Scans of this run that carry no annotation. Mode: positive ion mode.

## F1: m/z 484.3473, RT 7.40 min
peak_mz=86.021; int=53 / peak_mz=165.094; int=58 / peak_mz=195.163; int=62 / peak_mz=278.176; int=52 / peak_mz=325.331; int=54
peak_mz=343.165; int=54 / peak_mz=465.354; int=97 / peak_mz=481.265; int=76 / peak_mz=481.368; int=100 / peak_mz=482.368; int=59

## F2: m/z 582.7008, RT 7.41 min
peak_mz=477.264; int=5 / peak_mz=504.279; int=5 / peak_mz=553.349; int=6 / peak_mz=579.417; int=10 / peak_mz=579.461; int=5
peak_mz=579.552; int=5 / peak_mz=580.358; int=7 / peak_mz=580.707; int=6 / peak_mz=581.045; int=5 / peak_mz=582.701; int=100

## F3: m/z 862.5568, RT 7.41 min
peak_mz=166.079; int=3 / peak_mz=333.175; int=4 / peak_mz=449.323; int=5 / peak_mz=505.361; int=4 / peak_mz=555.362; int=3
peak_mz=827.473; int=4 / peak_mz=859.527; int=7 / peak_mz=859.574; int=4 / peak_mz=860.580; int=7 / peak_mz=862.558; int=100

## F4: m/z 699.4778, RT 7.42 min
peak_mz=401.227; int=14 / peak_mz=461.292; int=4 / peak_mz=634.429; int=4 / peak_mz=695.505; int=5 / peak_mz=695.515; int=5
peak_mz=696.468; int=10 / peak_mz=696.510; int=4 / peak_mz=697.454; int=16 / peak_mz=697.942; int=9 / peak_mz=699.478; int=100

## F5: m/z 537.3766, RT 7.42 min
peak_mz=123.115; int=16 / peak_mz=233.211; int=14 / peak_mz=238.166; int=15 / peak_mz=314.276; int=15 / peak_mz=362.292; int=19
peak_mz=477.347; int=16 / peak_mz=534.337; int=19 / peak_mz=535.348; int=22 / peak_mz=535.389; int=22 / peak_mz=537.378; int=100

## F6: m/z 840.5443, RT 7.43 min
peak_mz=173.088; int=2 / peak_mz=335.189; int=3 / peak_mz=388.263; int=2 / peak_mz=768.562; int=3 / peak_mz=837.023; int=2
peak_mz=837.568; int=7 / peak_mz=838.072; int=3 / peak_mz=838.462; int=2 / peak_mz=838.556; int=3 / peak_mz=840.542; int=100

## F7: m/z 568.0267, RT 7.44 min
peak_mz=183.101; int=7 / peak_mz=226.949; int=7 / peak_mz=251.145; int=7 / peak_mz=269.153; int=6 / peak_mz=289.221; int=7
peak_mz=565.375; int=16 / peak_mz=565.412; int=11 / peak_mz=566.395; int=9 / peak_mz=566.431; int=9 / peak_mz=568.026; int=100

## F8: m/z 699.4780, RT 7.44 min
peak_mz=401.232; int=6 / peak_mz=403.239; int=4 / peak_mz=427.241; int=4 / peak_mz=529.285; int=5 / peak_mz=663.973; int=3
peak_mz=679.483; int=3 / peak_mz=696.471; int=4 / peak_mz=696.490; int=8 / peak_mz=697.466; int=16 / peak_mz=699.476; int=100

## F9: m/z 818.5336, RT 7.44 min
peak_mz=226.953; int=2 / peak_mz=381.230; int=2 / peak_mz=389.251; int=2 / peak_mz=429.249; int=2 / peak_mz=589.410; int=2
peak_mz=814.520; int=2 / peak_mz=814.996; int=2 / peak_mz=815.519; int=3 / peak_mz=816.545; int=2 / peak_mz=818.532; int=100

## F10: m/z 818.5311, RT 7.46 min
peak_mz=365.131; int=2 / peak_mz=453.335; int=2 / peak_mz=505.344; int=2 / peak_mz=814.519; int=5 / peak_mz=815.007; int=2
peak_mz=815.528; int=6 / peak_mz=815.584; int=4 / peak_mz=816.526; int=5 / peak_mz=817.002; int=2 / peak_mz=818.530; int=100

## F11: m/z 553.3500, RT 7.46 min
peak_mz=265.142; int=4 / peak_mz=294.138; int=5 / peak_mz=314.280; int=5 / peak_mz=389.945; int=4 / peak_mz=533.340; int=4
peak_mz=550.378; int=15 / peak_mz=551.346; int=6 / peak_mz=551.383; int=20 / peak_mz=551.470; int=4 / peak_mz=553.352; int=100

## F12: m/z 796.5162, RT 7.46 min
peak_mz=133.087; int=2 / peak_mz=365.131; int=3 / peak_mz=792.490; int=2 / peak_mz=792.984; int=3 / peak_mz=793.502; int=5
peak_mz=793.532; int=3 / peak_mz=794.036; int=3 / peak_mz=794.441; int=3 / peak_mz=794.528; int=3 / peak_mz=796.517; int=100

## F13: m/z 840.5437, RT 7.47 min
peak_mz=430.916; int=18 / peak_mz=504.330; int=17 / peak_mz=774.514; int=16 / peak_mz=797.014; int=19 / peak_mz=804.005; int=17
peak_mz=804.507; int=19 / peak_mz=805.021; int=13 / peak_mz=837.569; int=22 / peak_mz=838.573; int=17 / peak_mz=840.549; int=100

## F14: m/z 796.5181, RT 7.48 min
peak_mz=417.307; int=2 / peak_mz=493.340; int=1 / peak_mz=792.488; int=1 / peak_mz=793.439; int=2 / peak_mz=793.498; int=2
peak_mz=793.521; int=3 / peak_mz=793.564; int=3 / peak_mz=794.451; int=2 / peak_mz=794.532; int=4 / peak_mz=796.519; int=100

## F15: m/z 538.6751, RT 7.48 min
peak_mz=67.895; int=6 / peak_mz=102.070; int=4 / peak_mz=210.115; int=5 / peak_mz=211.094; int=7 / peak_mz=267.115; int=6
peak_mz=306.197; int=6 / peak_mz=475.308; int=7 / peak_mz=535.376; int=7 / peak_mz=536.386; int=6 / peak_mz=538.675; int=100

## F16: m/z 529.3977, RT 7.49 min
peak_mz=105.069; int=48 / peak_mz=121.107; int=43 / peak_mz=134.078; int=51 / peak_mz=142.936; int=100 / peak_mz=225.102; int=45
peak_mz=310.788; int=47 / peak_mz=409.335; int=84 / peak_mz=425.337; int=63 / peak_mz=527.372; int=57 / peak_mz=527.390; int=53

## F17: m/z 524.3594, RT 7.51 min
peak_mz=163.107; int=1 / peak_mz=333.248; int=1 / peak_mz=521.382; int=1 / peak_mz=522.356; int=1 / peak_mz=524.362; int=100

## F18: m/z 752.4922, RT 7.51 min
peak_mz=133.085; int=1 / peak_mz=748.456; int=1 / peak_mz=749.464; int=3 / peak_mz=749.519; int=2 / peak_mz=750.008; int=1
peak_mz=750.394; int=1 / peak_mz=750.428; int=1 / peak_mz=750.482; int=2 / peak_mz=750.516; int=2 / peak_mz=752.493; int=100

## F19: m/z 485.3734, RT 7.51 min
peak_mz=97.072; int=40 / peak_mz=151.879; int=45 / peak_mz=192.189; int=45 / peak_mz=214.123; int=41 / peak_mz=329.169; int=41
peak_mz=334.247; int=41 / peak_mz=455.328; int=52 / peak_mz=482.256; int=40 / peak_mz=483.345; int=94 / peak_mz=483.377; int=100

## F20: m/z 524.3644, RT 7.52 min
peak_mz=522.353; int=1 / peak_mz=524.365; int=100

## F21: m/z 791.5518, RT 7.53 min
peak_mz=184.075; int=6 / peak_mz=227.124; int=3 / peak_mz=261.108; int=3 / peak_mz=507.279; int=4 / peak_mz=508.261; int=3
peak_mz=752.992; int=4 / peak_mz=788.535; int=3 / peak_mz=789.011; int=4 / peak_mz=789.537; int=18 / peak_mz=791.552; int=100

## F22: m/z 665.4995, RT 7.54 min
peak_mz=313.276; int=4 / peak_mz=353.236; int=21 / peak_mz=354.233; int=5 / peak_mz=409.262; int=7 / peak_mz=410.267; int=9
peak_mz=662.441; int=20 / peak_mz=662.944; int=11 / peak_mz=663.366; int=5 / peak_mz=663.461; int=23 / peak_mz=665.499; int=100

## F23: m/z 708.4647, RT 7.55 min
peak_mz=166.094; int=1 / peak_mz=704.491; int=1 / peak_mz=705.392; int=1 / peak_mz=705.464; int=2 / peak_mz=705.488; int=1
peak_mz=705.976; int=1 / peak_mz=706.116; int=1 / peak_mz=706.385; int=2 / peak_mz=706.472; int=1 / peak_mz=708.465; int=100

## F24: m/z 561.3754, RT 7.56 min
peak_mz=249.111; int=15 / peak_mz=287.142; int=8 / peak_mz=305.141; int=8 / peak_mz=493.346; int=8 / peak_mz=524.367; int=8
peak_mz=524.865; int=12 / peak_mz=525.365; int=6 / peak_mz=543.383; int=7 / peak_mz=559.365; int=9 / peak_mz=561.376; int=100

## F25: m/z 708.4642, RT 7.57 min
peak_mz=704.496; int=2 / peak_mz=705.383; int=4 / peak_mz=705.497; int=3 / peak_mz=706.380; int=1 / peak_mz=706.493; int=2
peak_mz=708.464; int=100

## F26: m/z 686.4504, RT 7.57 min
peak_mz=617.327; int=1 / peak_mz=682.422; int=1 / peak_mz=682.925; int=1 / peak_mz=683.473; int=1 / peak_mz=683.933; int=1
peak_mz=684.457; int=3 / peak_mz=684.950; int=2 / peak_mz=686.450; int=100

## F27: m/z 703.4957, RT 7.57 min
peak_mz=401.229; int=5 / peak_mz=419.225; int=2 / peak_mz=491.324; int=2 / peak_mz=585.439; int=5 / peak_mz=586.435; int=2
peak_mz=587.436; int=2 / peak_mz=666.451; int=2 / peak_mz=700.499; int=2 / peak_mz=701.487; int=16 / peak_mz=703.495; int=100

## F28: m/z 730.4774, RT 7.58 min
peak_mz=661.362; int=5 / peak_mz=665.497; int=5 / peak_mz=666.503; int=4 / peak_mz=686.941; int=4 / peak_mz=693.443; int=3
peak_mz=694.439; int=3 / peak_mz=727.496; int=3 / peak_mz=728.005; int=4 / peak_mz=728.498; int=76 / peak_mz=730.474; int=100

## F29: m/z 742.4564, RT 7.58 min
peak_mz=686.451; int=6 / peak_mz=698.971; int=6 / peak_mz=708.463; int=100 / peak_mz=708.966; int=95 / peak_mz=709.466; int=27
peak_mz=709.968; int=12 / peak_mz=710.964; int=5 / peak_mz=739.474; int=8 / peak_mz=739.519; int=6 / peak_mz=740.494; int=12

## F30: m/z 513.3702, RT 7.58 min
peak_mz=115.109; int=32 / peak_mz=116.980; int=32 / peak_mz=173.156; int=100 / peak_mz=213.114; int=34 / peak_mz=231.126; int=44
peak_mz=231.197; int=53 / peak_mz=331.213; int=33 / peak_mz=445.308; int=38 / peak_mz=487.304; int=33 / peak_mz=511.382; int=59

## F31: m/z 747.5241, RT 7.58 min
peak_mz=629.460; int=35 / peak_mz=630.467; int=12 / peak_mz=709.965; int=11 / peak_mz=743.496; int=11 / peak_mz=744.481; int=15
peak_mz=744.540; int=23 / peak_mz=744.970; int=13 / peak_mz=745.439; int=12 / peak_mz=745.507; int=52 / peak_mz=747.522; int=100

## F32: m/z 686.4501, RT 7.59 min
peak_mz=604.447; int=1 / peak_mz=617.321; int=1 / peak_mz=683.454; int=1 / peak_mz=683.479; int=1 / peak_mz=684.187; int=1
peak_mz=684.452; int=1 / peak_mz=686.450; int=100

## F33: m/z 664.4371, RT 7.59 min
peak_mz=409.255; int=1 / peak_mz=660.470; int=1 / peak_mz=661.354; int=15 / peak_mz=661.468; int=5 / peak_mz=661.923; int=1
peak_mz=662.359; int=8 / peak_mz=662.452; int=2 / peak_mz=664.436; int=100

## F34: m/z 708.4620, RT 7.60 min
peak_mz=664.430; int=3 / peak_mz=704.497; int=4 / peak_mz=705.384; int=59 / peak_mz=705.470; int=8 / peak_mz=705.967; int=2
peak_mz=706.388; int=26 / peak_mz=706.475; int=8 / peak_mz=708.463; int=100

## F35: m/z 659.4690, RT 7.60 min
peak_mz=142.938; int=3 / peak_mz=331.166; int=2 / peak_mz=359.212; int=2 / peak_mz=375.194; int=3 / peak_mz=375.246; int=2
peak_mz=541.406; int=11 / peak_mz=542.406; int=4 / peak_mz=656.425; int=2 / peak_mz=657.455; int=3 / peak_mz=659.469; int=100

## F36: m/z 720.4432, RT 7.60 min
peak_mz=365.145; int=5 / peak_mz=585.404; int=7 / peak_mz=661.468; int=4 / peak_mz=664.943; int=7 / peak_mz=686.445; int=100
peak_mz=686.951; int=77 / peak_mz=687.450; int=22 / peak_mz=687.954; int=12 / peak_mz=717.480; int=7 / peak_mz=718.489; int=6

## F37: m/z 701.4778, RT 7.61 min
peak_mz=401.227; int=10 / peak_mz=585.433; int=18 / peak_mz=586.434; int=9 / peak_mz=664.437; int=100 / peak_mz=664.940; int=57
peak_mz=665.441; int=29 / peak_mz=665.941; int=8 / peak_mz=666.445; int=8 / peak_mz=699.463; int=14 / peak_mz=701.478; int=76

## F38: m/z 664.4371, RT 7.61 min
peak_mz=660.482; int=1 / peak_mz=661.354; int=7 / peak_mz=661.432; int=1 / peak_mz=661.469; int=1 / peak_mz=662.356; int=4
peak_mz=662.460; int=1 / peak_mz=664.437; int=100

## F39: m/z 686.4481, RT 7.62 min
peak_mz=603.443; int=6 / peak_mz=604.449; int=2 / peak_mz=642.921; int=2 / peak_mz=650.413; int=2 / peak_mz=650.910; int=2
peak_mz=656.459; int=2 / peak_mz=683.424; int=5 / peak_mz=683.468; int=6 / peak_mz=684.448; int=7 / peak_mz=686.449; int=100

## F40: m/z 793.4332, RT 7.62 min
peak_mz=142.938; int=2 / peak_mz=184.068; int=3 / peak_mz=195.061; int=2 / peak_mz=673.484; int=14 / peak_mz=674.481; int=6
peak_mz=675.494; int=3 / peak_mz=789.524; int=2 / peak_mz=789.546; int=2 / peak_mz=791.573; int=9 / peak_mz=793.431; int=100

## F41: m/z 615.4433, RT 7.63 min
peak_mz=142.939; int=3 / peak_mz=331.171; int=3 / peak_mz=347.216; int=3 / peak_mz=513.375; int=2 / peak_mz=550.398; int=3
peak_mz=573.328; int=3 / peak_mz=612.895; int=3 / peak_mz=613.412; int=6 / peak_mz=613.443; int=3 / peak_mz=615.441; int=100

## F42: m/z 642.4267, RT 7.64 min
peak_mz=317.174; int=1 / peak_mz=639.449; int=1 / peak_mz=640.440; int=1 / peak_mz=642.427; int=100

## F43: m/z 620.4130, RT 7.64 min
peak_mz=232.128; int=1 / peak_mz=423.307; int=1 / peak_mz=583.384; int=1 / peak_mz=617.326; int=1 / peak_mz=617.451; int=1
peak_mz=617.913; int=1 / peak_mz=618.335; int=1 / peak_mz=618.417; int=2 / peak_mz=620.413; int=100

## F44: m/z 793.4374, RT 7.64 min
peak_mz=184.073; int=5 / peak_mz=287.152; int=3 / peak_mz=393.293; int=4 / peak_mz=423.306; int=3 / peak_mz=642.421; int=3
peak_mz=673.484; int=16 / peak_mz=674.485; int=4 / peak_mz=790.544; int=5 / peak_mz=791.547; int=31 / peak_mz=793.436; int=100

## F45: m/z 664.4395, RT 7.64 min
peak_mz=211.099; int=2 / peak_mz=620.408; int=2 / peak_mz=661.358; int=26 / peak_mz=661.450; int=8 / peak_mz=662.063; int=2
peak_mz=662.359; int=8 / peak_mz=662.436; int=7 / peak_mz=662.454; int=3 / peak_mz=662.464; int=5 / peak_mz=664.437; int=100

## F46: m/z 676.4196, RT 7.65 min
peak_mz=620.412; int=5 / peak_mz=620.918; int=6 / peak_mz=642.426; int=100 / peak_mz=642.926; int=62 / peak_mz=643.430; int=28
peak_mz=643.935; int=10 / peak_mz=673.460; int=8 / peak_mz=673.908; int=4 / peak_mz=674.472; int=11

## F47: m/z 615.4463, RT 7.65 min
peak_mz=317.184; int=8 / peak_mz=329.246; int=19 / peak_mz=347.219; int=8 / peak_mz=497.357; int=8 / peak_mz=497.392; int=7
peak_mz=597.433; int=7 / peak_mz=612.411; int=10 / peak_mz=612.906; int=9 / peak_mz=613.436; int=14 / peak_mz=615.442; int=100

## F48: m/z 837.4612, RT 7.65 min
peak_mz=319.191; int=5 / peak_mz=620.901; int=7 / peak_mz=642.435; int=5 / peak_mz=642.934; int=4 / peak_mz=717.511; int=16
peak_mz=718.513; int=15 / peak_mz=834.556; int=4 / peak_mz=834.600; int=4 / peak_mz=835.606; int=21 / peak_mz=837.462; int=100

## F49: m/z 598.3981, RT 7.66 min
peak_mz=293.214; int=1 / peak_mz=301.186; int=1 / peak_mz=321.235; int=1 / peak_mz=595.404; int=1 / peak_mz=596.381; int=1
peak_mz=596.707; int=1 / peak_mz=596.894; int=1 / peak_mz=598.400; int=100

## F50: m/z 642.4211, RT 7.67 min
peak_mz=210.117; int=2 / peak_mz=315.165; int=2 / peak_mz=317.171; int=6 / peak_mz=318.174; int=2 / peak_mz=345.201; int=2
peak_mz=598.400; int=3 / peak_mz=639.449; int=4 / peak_mz=640.429; int=6 / peak_mz=640.452; int=3 / peak_mz=642.425; int=100

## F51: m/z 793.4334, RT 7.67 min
peak_mz=184.072; int=9 / peak_mz=221.073; int=6 / peak_mz=353.226; int=10 / peak_mz=507.348; int=7 / peak_mz=598.400; int=7
peak_mz=643.422; int=10 / peak_mz=673.485; int=18 / peak_mz=674.490; int=11 / peak_mz=791.551; int=60 / peak_mz=793.434; int=100

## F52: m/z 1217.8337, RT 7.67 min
peak_mz=207.778; int=4 / peak_mz=229.117; int=4 / peak_mz=247.063; int=4 / peak_mz=411.199; int=4 / peak_mz=518.256; int=4
peak_mz=598.867; int=4 / peak_mz=822.536; int=5 / peak_mz=1214.869; int=5 / peak_mz=1215.817; int=8 / peak_mz=1217.832; int=100

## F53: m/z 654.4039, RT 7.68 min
peak_mz=317.168; int=5 / peak_mz=329.230; int=5 / peak_mz=401.232; int=5 / peak_mz=598.401; int=5 / peak_mz=620.408; int=100
peak_mz=620.910; int=94 / peak_mz=621.407; int=26 / peak_mz=621.917; int=12 / peak_mz=651.460; int=24 / peak_mz=652.437; int=10

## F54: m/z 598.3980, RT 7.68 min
peak_mz=595.404; int=1 / peak_mz=596.395; int=1 / peak_mz=596.891; int=1 / peak_mz=598.399; int=100

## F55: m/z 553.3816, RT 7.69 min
peak_mz=211.090; int=1 / peak_mz=267.115; int=1 / peak_mz=550.382; int=1 / peak_mz=550.840; int=1 / peak_mz=551.391; int=14
peak_mz=551.716; int=1 / peak_mz=553.382; int=100

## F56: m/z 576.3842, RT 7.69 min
peak_mz=188.097; int=1 / peak_mz=507.363; int=3 / peak_mz=508.371; int=1 / peak_mz=573.417; int=1 / peak_mz=574.376; int=1
peak_mz=574.403; int=1 / peak_mz=576.386; int=100

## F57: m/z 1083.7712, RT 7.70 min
peak_mz=212.099; int=1 / peak_mz=226.950; int=1 / peak_mz=395.207; int=1 / peak_mz=547.394; int=1 / peak_mz=551.384; int=2
peak_mz=552.396; int=1 / peak_mz=1079.685; int=2 / peak_mz=1080.686; int=1 / peak_mz=1081.707; int=2 / peak_mz=1083.772; int=100

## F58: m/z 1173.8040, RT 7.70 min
peak_mz=123.044; int=9 / peak_mz=353.241; int=6 / peak_mz=442.272; int=5 / peak_mz=557.330; int=5 / peak_mz=573.370; int=5
peak_mz=672.251; int=5 / peak_mz=1170.768; int=5 / peak_mz=1171.743; int=8 / peak_mz=1171.820; int=6 / peak_mz=1173.807; int=100

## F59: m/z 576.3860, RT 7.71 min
peak_mz=507.364; int=1 / peak_mz=573.380; int=1 / peak_mz=573.402; int=1 / peak_mz=573.421; int=1 / peak_mz=574.385; int=1
peak_mz=574.409; int=1 / peak_mz=576.386; int=100

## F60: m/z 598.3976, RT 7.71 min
peak_mz=345.195; int=2 / peak_mz=415.253; int=2 / peak_mz=533.381; int=4 / peak_mz=534.375; int=2 / peak_mz=553.376; int=2
peak_mz=595.417; int=2 / peak_mz=596.396; int=2 / peak_mz=596.407; int=2 / peak_mz=596.714; int=2 / peak_mz=598.397; int=100

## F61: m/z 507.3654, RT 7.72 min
peak_mz=107.088; int=9 / peak_mz=133.883; int=9 / peak_mz=164.014; int=9 / peak_mz=195.098; int=12 / peak_mz=327.288; int=12
peak_mz=473.335; int=9 / peak_mz=504.429; int=9 / peak_mz=505.349; int=10 / peak_mz=505.396; int=11 / peak_mz=507.365; int=100

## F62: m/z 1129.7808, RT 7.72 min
peak_mz=187.095; int=3 / peak_mz=226.951; int=5 / peak_mz=524.367; int=3 / peak_mz=533.378; int=3 / peak_mz=619.523; int=3
peak_mz=664.469; int=3 / peak_mz=769.967; int=3 / peak_mz=845.043; int=3 / peak_mz=1127.705; int=6 / peak_mz=1129.779; int=100

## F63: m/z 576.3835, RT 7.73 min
peak_mz=166.091; int=2 / peak_mz=251.124; int=2 / peak_mz=317.169; int=3 / peak_mz=319.184; int=2 / peak_mz=507.358; int=2
peak_mz=556.687; int=1 / peak_mz=573.367; int=2 / peak_mz=573.405; int=4 / peak_mz=574.386; int=4 / peak_mz=576.383; int=100

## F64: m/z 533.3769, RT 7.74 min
peak_mz=195.098; int=9 / peak_mz=221.118; int=4 / peak_mz=251.126; int=8 / peak_mz=277.171; int=5 / peak_mz=339.285; int=10
peak_mz=340.293; int=4 / peak_mz=531.369; int=10 / peak_mz=531.847; int=6 / peak_mz=531.862; int=6 / peak_mz=533.371; int=100

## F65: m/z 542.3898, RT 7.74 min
peak_mz=173.151; int=100 / peak_mz=185.134; int=48 / peak_mz=231.194; int=66 / peak_mz=311.215; int=54 / peak_mz=371.242; int=55
peak_mz=427.311; int=43 / peak_mz=429.290; int=65 / peak_mz=475.340; int=53 / peak_mz=487.326; int=44 / peak_mz=539.352; int=47

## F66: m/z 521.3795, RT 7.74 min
peak_mz=119.080; int=17 / peak_mz=151.142; int=19 / peak_mz=209.117; int=27 / peak_mz=237.151; int=17 / peak_mz=314.284; int=23
peak_mz=333.170; int=17 / peak_mz=335.217; int=17 / peak_mz=519.367; int=29 / peak_mz=519.375; int=36 / peak_mz=521.379; int=100

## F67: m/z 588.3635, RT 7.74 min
peak_mz=333.167; int=31 / peak_mz=335.185; int=8 / peak_mz=553.380; int=100 / peak_mz=553.885; int=69 / peak_mz=554.372; int=91
peak_mz=554.873; int=48 / peak_mz=555.374; int=24 / peak_mz=555.883; int=6 / peak_mz=585.377; int=8 / peak_mz=586.385; int=9

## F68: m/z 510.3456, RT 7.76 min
peak_mz=109.105; int=1 / peak_mz=149.132; int=1 / peak_mz=297.230; int=1 / peak_mz=339.280; int=1 / peak_mz=441.336; int=2
peak_mz=442.334; int=1 / peak_mz=443.805; int=1 / peak_mz=507.365; int=2 / peak_mz=508.373; int=1 / peak_mz=510.346; int=100

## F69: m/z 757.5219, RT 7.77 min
peak_mz=365.135; int=31 / peak_mz=366.136; int=11 / peak_mz=722.959; int=4 / peak_mz=723.479; int=5 / peak_mz=753.512; int=5
peak_mz=754.535; int=9 / peak_mz=755.449; int=5 / peak_mz=755.536; int=9 / peak_mz=755.968; int=9 / peak_mz=757.520; int=100

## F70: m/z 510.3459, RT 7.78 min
peak_mz=441.330; int=1 / peak_mz=442.341; int=1 / peak_mz=467.351; int=2 / peak_mz=467.411; int=1 / peak_mz=495.603; int=1
peak_mz=507.344; int=1 / peak_mz=507.374; int=1 / peak_mz=508.387; int=1 / peak_mz=508.652; int=1 / peak_mz=510.347; int=100

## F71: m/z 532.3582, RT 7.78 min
peak_mz=158.963; int=2 / peak_mz=181.083; int=2 / peak_mz=195.114; int=1 / peak_mz=201.122; int=2 / peak_mz=489.335; int=2
peak_mz=495.308; int=2 / peak_mz=529.397; int=1 / peak_mz=530.346; int=2 / peak_mz=530.389; int=2 / peak_mz=532.358; int=100

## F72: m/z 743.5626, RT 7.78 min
peak_mz=245.123; int=1 / peak_mz=280.265; int=1 / peak_mz=343.223; int=1 / peak_mz=413.282; int=1 / peak_mz=463.339; int=1
peak_mz=740.510; int=1 / peak_mz=741.481; int=1 / peak_mz=741.502; int=1 / peak_mz=741.560; int=1 / peak_mz=743.561; int=100

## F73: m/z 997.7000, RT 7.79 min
peak_mz=123.040; int=1 / peak_mz=295.001; int=1 / peak_mz=489.359; int=1 / peak_mz=986.075; int=1 / peak_mz=993.656; int=1
peak_mz=993.744; int=1 / peak_mz=994.662; int=3 / peak_mz=995.685; int=1 / peak_mz=995.734; int=2 / peak_mz=997.700; int=100

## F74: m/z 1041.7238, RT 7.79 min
peak_mz=226.951; int=11 / peak_mz=317.173; int=16 / peak_mz=362.930; int=22 / peak_mz=430.913; int=11 / peak_mz=531.356; int=12
peak_mz=573.417; int=10 / peak_mz=632.433; int=10 / peak_mz=649.438; int=12 / peak_mz=1039.718; int=73 / peak_mz=1041.727; int=100

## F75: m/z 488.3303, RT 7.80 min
peak_mz=233.114; int=45 / peak_mz=234.115; int=6 / peak_mz=488.331; int=100

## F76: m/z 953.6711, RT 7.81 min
peak_mz=233.112; int=5 / peak_mz=477.350; int=1 / peak_mz=483.392; int=2 / peak_mz=489.348; int=8 / peak_mz=490.354; int=1
peak_mz=949.649; int=4 / peak_mz=950.643; int=3 / peak_mz=951.634; int=3 / peak_mz=951.684; int=2 / peak_mz=953.669; int=100

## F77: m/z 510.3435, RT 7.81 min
peak_mz=191.108; int=2 / peak_mz=308.296; int=2 / peak_mz=443.308; int=2 / peak_mz=467.340; int=4 / peak_mz=489.920; int=2
peak_mz=496.314; int=2 / peak_mz=507.370; int=3 / peak_mz=507.418; int=3 / peak_mz=508.372; int=5 / peak_mz=510.342; int=100

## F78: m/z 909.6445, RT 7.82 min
peak_mz=129.987; int=1 / peak_mz=235.127; int=1 / peak_mz=236.133; int=1 / peak_mz=389.249; int=1 / peak_mz=523.391; int=1
peak_mz=613.398; int=1 / peak_mz=905.594; int=1 / peak_mz=906.608; int=1 / peak_mz=907.615; int=1 / peak_mz=909.647; int=100

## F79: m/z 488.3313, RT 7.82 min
peak_mz=233.114; int=66 / peak_mz=234.116; int=11 / peak_mz=235.135; int=3 / peak_mz=488.330; int=100

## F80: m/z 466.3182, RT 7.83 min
peak_mz=133.101; int=2 / peak_mz=149.138; int=2 / peak_mz=195.148; int=2 / peak_mz=199.155; int=2 / peak_mz=207.141; int=2
peak_mz=215.104; int=2 / peak_mz=281.070; int=2 / peak_mz=423.313; int=2 / peak_mz=463.342; int=3 / peak_mz=466.318; int=100

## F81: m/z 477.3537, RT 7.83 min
peak_mz=81.104; int=5 / peak_mz=132.869; int=5 / peak_mz=140.072; int=4 / peak_mz=149.092; int=5 / peak_mz=193.084; int=5
peak_mz=307.176; int=5 / peak_mz=312.240; int=5 / peak_mz=454.070; int=5 / peak_mz=475.327; int=5 / peak_mz=477.352; int=100

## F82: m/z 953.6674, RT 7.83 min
peak_mz=233.114; int=19 / peak_mz=234.119; int=6 / peak_mz=477.357; int=6 / peak_mz=483.374; int=5 / peak_mz=489.353; int=14
peak_mz=491.363; int=17 / peak_mz=949.649; int=7 / peak_mz=950.639; int=11 / peak_mz=951.651; int=8 / peak_mz=953.672; int=100

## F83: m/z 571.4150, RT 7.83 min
peak_mz=147.038; int=6 / peak_mz=159.120; int=4 / peak_mz=248.124; int=9 / peak_mz=317.170; int=10 / peak_mz=318.189; int=5
peak_mz=319.187; int=8 / peak_mz=511.384; int=7 / peak_mz=512.376; int=5 / peak_mz=569.427; int=10 / peak_mz=571.415; int=100

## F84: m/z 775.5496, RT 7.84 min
peak_mz=277.813; int=6 / peak_mz=309.150; int=7 / peak_mz=332.168; int=6 / peak_mz=517.279; int=6 / peak_mz=690.415; int=6
peak_mz=731.642; int=6 / peak_mz=771.493; int=7 / peak_mz=773.516; int=22 / peak_mz=774.042; int=6 / peak_mz=775.550; int=100

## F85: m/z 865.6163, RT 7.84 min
peak_mz=158.967; int=1 / peak_mz=477.345; int=1 / peak_mz=478.368; int=1 / peak_mz=551.329; int=1 / peak_mz=705.442; int=1
peak_mz=769.498; int=1 / peak_mz=862.532; int=1 / peak_mz=863.603; int=1 / peak_mz=863.887; int=1 / peak_mz=865.617; int=100

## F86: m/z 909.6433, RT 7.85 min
peak_mz=197.979; int=2 / peak_mz=233.107; int=4 / peak_mz=329.206; int=1 / peak_mz=473.994; int=2 / peak_mz=537.762; int=1
peak_mz=893.619; int=2 / peak_mz=905.606; int=3 / peak_mz=906.610; int=6 / peak_mz=907.624; int=4 / peak_mz=909.642; int=100

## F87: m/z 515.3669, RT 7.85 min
peak_mz=172.917; int=11 / peak_mz=195.103; int=10 / peak_mz=233.112; int=100 / peak_mz=233.163; int=10 / peak_mz=234.120; int=30
peak_mz=235.124; int=20 / peak_mz=261.143; int=31 / peak_mz=512.681; int=10 / peak_mz=513.396; int=25 / peak_mz=515.359; int=36

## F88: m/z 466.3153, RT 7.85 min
peak_mz=109.064; int=6 / peak_mz=195.139; int=4 / peak_mz=213.151; int=4 / peak_mz=236.100; int=4 / peak_mz=286.250; int=4
peak_mz=395.245; int=4 / peak_mz=463.377; int=4 / peak_mz=464.034; int=4 / peak_mz=464.337; int=4 / peak_mz=466.317; int=100

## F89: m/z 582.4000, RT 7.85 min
peak_mz=166.095; int=1 / peak_mz=233.113; int=2 / peak_mz=291.163; int=1 / peak_mz=331.805; int=1 / peak_mz=516.369; int=1
peak_mz=517.375; int=1 / peak_mz=546.381; int=1 / peak_mz=579.413; int=3 / peak_mz=580.401; int=2 / peak_mz=582.399; int=100

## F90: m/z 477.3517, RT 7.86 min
peak_mz=107.083; int=10 / peak_mz=134.100; int=10 / peak_mz=149.063; int=10 / peak_mz=193.117; int=10 / peak_mz=235.129; int=11
peak_mz=421.314; int=10 / peak_mz=434.405; int=9 / peak_mz=458.363; int=11 / peak_mz=475.511; int=10 / peak_mz=477.352; int=100

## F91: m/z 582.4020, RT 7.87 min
peak_mz=233.119; int=1 / peak_mz=281.169; int=1 / peak_mz=515.364; int=1 / peak_mz=579.393; int=1 / peak_mz=579.502; int=1
peak_mz=580.389; int=1 / peak_mz=582.402; int=100

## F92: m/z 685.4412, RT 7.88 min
peak_mz=361.236; int=8 / peak_mz=385.227; int=8 / peak_mz=649.424; int=10 / peak_mz=655.430; int=7 / peak_mz=682.458; int=18
peak_mz=682.490; int=11 / peak_mz=683.474; int=26 / peak_mz=683.530; int=10 / peak_mz=683.781; int=7 / peak_mz=685.440; int=100

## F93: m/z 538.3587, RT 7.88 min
peak_mz=95.084; int=5 / peak_mz=209.118; int=8 / peak_mz=225.111; int=11 / peak_mz=297.262; int=6 / peak_mz=515.355; int=9
peak_mz=535.380; int=8 / peak_mz=536.391; int=12 / peak_mz=536.439; int=7 / peak_mz=536.672; int=6 / peak_mz=538.358; int=100

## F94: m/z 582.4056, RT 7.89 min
peak_mz=581.406; int=1 / peak_mz=582.406; int=100

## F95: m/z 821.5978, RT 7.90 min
peak_mz=158.962; int=2 / peak_mz=206.142; int=2 / peak_mz=445.278; int=2 / peak_mz=563.359; int=1 / peak_mz=787.535; int=1
peak_mz=818.582; int=3 / peak_mz=819.559; int=5 / peak_mz=819.625; int=2 / peak_mz=820.017; int=1 / peak_mz=821.598; int=100

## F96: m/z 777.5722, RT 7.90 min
peak_mz=146.110; int=1 / peak_mz=519.288; int=1 / peak_mz=522.338; int=1 / peak_mz=659.452; int=1 / peak_mz=767.499; int=1
peak_mz=773.551; int=1 / peak_mz=774.476; int=1 / peak_mz=774.533; int=1 / peak_mz=775.526; int=2 / peak_mz=777.572; int=100

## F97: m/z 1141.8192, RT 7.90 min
peak_mz=430.927; int=1 / peak_mz=483.374; int=1 / peak_mz=499.262; int=1 / peak_mz=659.482; int=1 / peak_mz=912.655; int=1
peak_mz=1127.756; int=1 / peak_mz=1137.748; int=1 / peak_mz=1138.299; int=1 / peak_mz=1140.205; int=1 / peak_mz=1141.819; int=100

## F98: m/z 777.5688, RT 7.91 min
peak_mz=443.290; int=1 / peak_mz=519.292; int=1 / peak_mz=561.366; int=1 / peak_mz=587.394; int=1 / peak_mz=722.487; int=1
peak_mz=742.487; int=1 / peak_mz=773.829; int=1 / peak_mz=774.513; int=1 / peak_mz=775.522; int=2 / peak_mz=777.569; int=100

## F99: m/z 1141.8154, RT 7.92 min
peak_mz=464.547; int=1 / peak_mz=483.379; int=1 / peak_mz=499.266; int=1 / peak_mz=617.432; int=1 / peak_mz=649.465; int=1
peak_mz=1137.763; int=1 / peak_mz=1139.352; int=1 / peak_mz=1139.588; int=1 / peak_mz=1139.740; int=1 / peak_mz=1141.816; int=100

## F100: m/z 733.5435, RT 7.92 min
peak_mz=475.315; int=1 / peak_mz=545.368; int=1 / peak_mz=663.474; int=1 / peak_mz=693.808; int=1 / peak_mz=711.441; int=1
peak_mz=730.447; int=1 / peak_mz=730.541; int=1 / peak_mz=730.956; int=1 / peak_mz=731.523; int=2 / peak_mz=733.543; int=100

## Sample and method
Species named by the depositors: Homo sapiens
Instrument: maXis
Preparation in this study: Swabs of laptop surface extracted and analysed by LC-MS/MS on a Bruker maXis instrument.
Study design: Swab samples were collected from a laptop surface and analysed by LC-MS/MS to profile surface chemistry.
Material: laptop surface swab
Setting: laptop surface
Dataset: laptop v3
